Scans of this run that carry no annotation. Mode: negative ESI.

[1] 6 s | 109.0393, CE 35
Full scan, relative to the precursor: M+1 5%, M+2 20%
| m/z | rel. int. |
|---|---|
| 54.8339 | 916 |
| 63.1308 | 999 |
| 66.4790 | 875 |
| 93.2139 | 912 |
| 97.9279 | 948 |

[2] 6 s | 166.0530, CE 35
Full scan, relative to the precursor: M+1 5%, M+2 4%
| m/z | rel. int. |
|---|---|
| 79.9559 | 376 |
| 80.9638 | 32 |
| 166.0531 | 999 |

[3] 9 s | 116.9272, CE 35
| m/z | rel. int. |
|---|---|
| 73.0281 | 25 |
| 99.9244 | 220 |
| 116.9271 | 999 |

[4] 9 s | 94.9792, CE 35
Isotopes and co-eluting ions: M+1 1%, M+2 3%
| m/z | rel. int. |
|---|---|
| 76.9686 | 999 |
| 94.9792 | 872 |

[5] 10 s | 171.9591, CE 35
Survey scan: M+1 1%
| m/z | rel. int. |
|---|---|
| 65.9946 | 999 |
| 85.0167 | 219 |
| 93.9294 | 213 |
| 135.1803 | 256 |

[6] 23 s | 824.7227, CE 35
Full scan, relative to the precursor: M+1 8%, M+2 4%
| m/z | rel. int. |
|---|---|
| 188.9383 | 327 |
| 278.0885 | 166 |
| 306.0047 | 168 |
| 400.8652 | 329 |
| 415.6733 | 180 |
| 506.8314 | 336 |
| 612.7957 | 999 |
| 718.7609 | 258 |

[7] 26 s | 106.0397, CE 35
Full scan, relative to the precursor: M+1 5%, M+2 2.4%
| m/z | rel. int. |
|---|---|
| 55.9141 | 32 |
| 64.0180 | 69 |
| 65.0131 | 103 |
| 106.0396 | 999 |

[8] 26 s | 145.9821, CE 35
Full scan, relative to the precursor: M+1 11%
| m/z | rel. int. |
|---|---|
| 57.9143 | 803 |
| 61.9869 | 999 |
| 133.1656 | 884 |

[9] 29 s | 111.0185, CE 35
| m/z | rel. int. |
|---|---|
| 100.3576 | 370 |
| 104.6112 | 351 |
| 111.0185 | 999 |

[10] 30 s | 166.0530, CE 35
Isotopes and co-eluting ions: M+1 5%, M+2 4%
| m/z | rel. int. |
|---|---|
| 79.9559 | 384 |
| 80.9636 | 25 |
| 166.0530 | 999 |

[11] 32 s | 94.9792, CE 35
| m/z | rel. int. |
|---|---|
| 76.9686 | 999 |
| 94.9792 | 900 |

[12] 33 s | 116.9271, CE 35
| m/z | rel. int. |
|---|---|
| 60.9917 | 9 |
| 73.0282 | 49 |
| 99.9244 | 205 |
| 116.9270 | 999 |

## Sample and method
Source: Mus musculus
MS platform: Thermo Q Exactive Orbitrap
Genotype: wild type
Method: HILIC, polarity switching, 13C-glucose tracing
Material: placenta
This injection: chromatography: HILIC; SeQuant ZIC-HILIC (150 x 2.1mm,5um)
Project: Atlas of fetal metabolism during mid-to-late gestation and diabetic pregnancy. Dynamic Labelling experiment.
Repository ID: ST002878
